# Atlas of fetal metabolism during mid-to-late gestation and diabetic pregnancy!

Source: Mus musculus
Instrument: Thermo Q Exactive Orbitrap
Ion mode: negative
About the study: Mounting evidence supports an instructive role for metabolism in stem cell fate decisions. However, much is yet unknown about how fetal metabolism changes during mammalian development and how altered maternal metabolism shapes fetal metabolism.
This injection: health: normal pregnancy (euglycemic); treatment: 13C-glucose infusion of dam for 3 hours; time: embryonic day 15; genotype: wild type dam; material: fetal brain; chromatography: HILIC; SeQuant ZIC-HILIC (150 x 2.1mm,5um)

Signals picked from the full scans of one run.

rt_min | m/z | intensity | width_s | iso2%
6.57 | 167.0765 | 3.6e4 | 16 | -
6.57 | 374.0583 | 3.0e4 | 19 | -
6.57 | 276.9311 | 2.5e4 | 22 | -
6.57 | 156.9419 | 2.2e4 | 13 | -
6.57 | 332.1246 | 1.8e4 | 16 | -
6.57 | 238.0497 | 1.7e4 | 22 | -
6.57 | 85.0029 | 1.3e4 | 25 | -
6.62 | 205.0367 | 1.7e5 | 19 | -
6.62 | 411.0815 | 1.4e5 | 22 | -
6.62 | 140.0703 | 8.8e4 | 112 | -
6.62 | 142.9159 | 8.7e4 | 22 | -
6.62 | 140.9179 | 8.4e4 | 22 | -
6.62 | 333.0682 | 7.7e4 | 16 | -
6.62 | 196.0734 | 7.2e4 | 13 | -
6.62 | 217.0290 | 4.2e4 | 32 | -
6.62 | 378.0966 | 4.1e4 | 26 | -
6.62 | 260.9797 | 3.1e4 | 13 | -
6.62 | 258.9818 | 3.0e4 | 13 | -
6.68 | 78.9175 | 2.3e5 | 26 | -
6.68 | 246.9466 | 1.2e5 | 16 | -
6.68 | 248.9445 | 1.1e5 | 16 | -
6.68 | 269.9614 | 1.1e5 | 22 | -
6.68 | 271.9594 | 9.7e4 | 22 | -
6.68 | 254.9326 | 7.4e4 | 25 | -
6.68 | 252.9348 | 7.3e4 | 28 | -
6.68 | 268.9298 | 4.4e4 | 19 | -
6.68 | 224.0120 | 3.9e4 | 13 | -
6.68 | 239.1144 | 3.9e4 | 16 | -
6.68 | 303.0013 | 3.7e4 | 13 | -
6.68 | 224.9788 | 3.7e4 | 13 | -
6.68 | 325.0939 | 3.5e4 | 13 | -
6.73 | 252.8834 | 2.1e5 | 22 | -
6.73 | 201.8010 | 1.4e5 | 19 | -
6.73 | 134.8933 | 1.2e5 | 16 | -
6.73 | 187.0907 | 9.2e4 | 26 | -
6.73 | 342.0733 | 8.5e4 | 19 | -
6.73 | 159.5412 | 7.7e4 | 19 | -
6.73 | 162.8378 | 7.6e4 | 13 | -
6.73 | 312.9078 | 6.7e4 | 16 | -
6.73 | 96.9432 | 5.5e4 | 16 | -
6.73 | 330.9182 | 5.5e4 | 16 | -
6.73 | 357.0668 | 4.8e4 | 44 | -
6.73 | 170.8322 | 4.1e4 | 26 | -
6.73 | 332.8587 | 3.7e4 | 16 | -
6.73 | 184.0807 | 3.6e4 | 19 | -
6.73 | 330.8606 | 3.5e4 | 19 | -
6.73 | 358.1249 | 2.8e4 | 19 | -
6.73 | 379.0146 | 2.5e4 | 22 | -
6.73 | 400.0315 | 2.5e4 | 13 | -
6.73 | 172.8290 | 2.4e4 | 13 | -
6.78 | 254.8814 | 2.1e5 | 22 | -
6.78 | 262.9954 | 1.6e5 | 19 | -
6.78 | 260.9974 | 1.6e5 | 19 | -
6.78 | 305.0443 | 1.5e5 | 35 | -
6.78 | 327.0860 | 1.4e5 | 26 | -
6.78 | 288.9923 | 1.4e5 | 16 | -
6.78 | 92.9266 | 1.1e5 | 22 | -
6.78 | 290.9902 | 1.1e5 | 22 | -
6.78 | 94.9236 | 1.1e5 | 19 | -
6.78 | 289.9956 | 6.3e4 | 16 | -
6.78 | 290.9990 | 5.9e4 | 16 | -
6.78 | 196.0638 | 5.8e4 | 22 | -
6.78 | 291.9939 | 5.8e4 | 16 | -
6.78 | 227.0048 | 5.4e4 | 32 | -
6.78 | 132.8665 | 5.3e4 | 41 | -
6.78 | 292.0028 | 5.0e4 | 16 | -
6.78 | 285.0449 | 4.9e4 | 16 | -
6.78 | 222.0644 | 4.6e4 | 13 | -
6.78 | 269.0147 | 4.2e4 | 19 | -
6.78 | 134.8636 | 3.7e4 | 38 | -
6.78 | 132.0652 | 3.3e4 | 13 | -
6.78 | 293.0058 | 3.3e4 | 13 | -
6.78 | 295.0031 | 3.0e4 | 13 | -
6.84 | 286.9114 | 2.5e5 | 19 | -
6.84 | 161.0079 | 2.4e5 | 28 | -
6.84 | 290.0876 | 2.1e5 | 19 | -
6.84 | 294.9927 | 1.9e5 | 37 | -
6.84 | 326.0641 | 1.8e5 | 16 | -
6.84 | 118.0153 | 1.8e5 | 13 | -
6.84 | 174.0396 | 1.6e5 | 32 | -
6.84 | 209.9331 | 1.2e5 | 19 | -
6.84 | 220.0575 | 1.1e5 | 19 | -
6.84 | 225.0646 | 1.1e5 | 19 | -
6.84 | 226.9060 | 9.9e4 | 31 | -
6.84 | 288.9085 | 9.6e4 | 22 | -
6.84 | 295.0546 | 9.0e4 | 16 | -
6.84 | 418.1113 | 8.9e4 | 19 | -
6.84 | 372.9699 | 7.9e4 | 26 | -
6.84 | 328.0609 | 7.2e4 | 19 | -
6.84 | 304.0153 | 7.0e4 | 19 | -
6.84 | 274.1768 | 6.8e4 | 19 | -
6.84 | 226.9607 | 6.3e4 | 35 | -
6.84 | 364.9841 | 5.8e4 | 29 | -
6.84 | 211.9304 | 5.7e4 | 19 | -
6.84 | 390.9807 | 5.6e4 | 22 | -
6.84 | 306.0122 | 5.4e4 | 19 | -
6.84 | 330.0597 | 5.4e4 | 26 | -
6.84 | 292.9969 | 5.3e4 | 13 | -
6.84 | 238.9599 | 5.3e4 | 13 | -
6.84 | 236.9623 | 5.2e4 | 13 | -
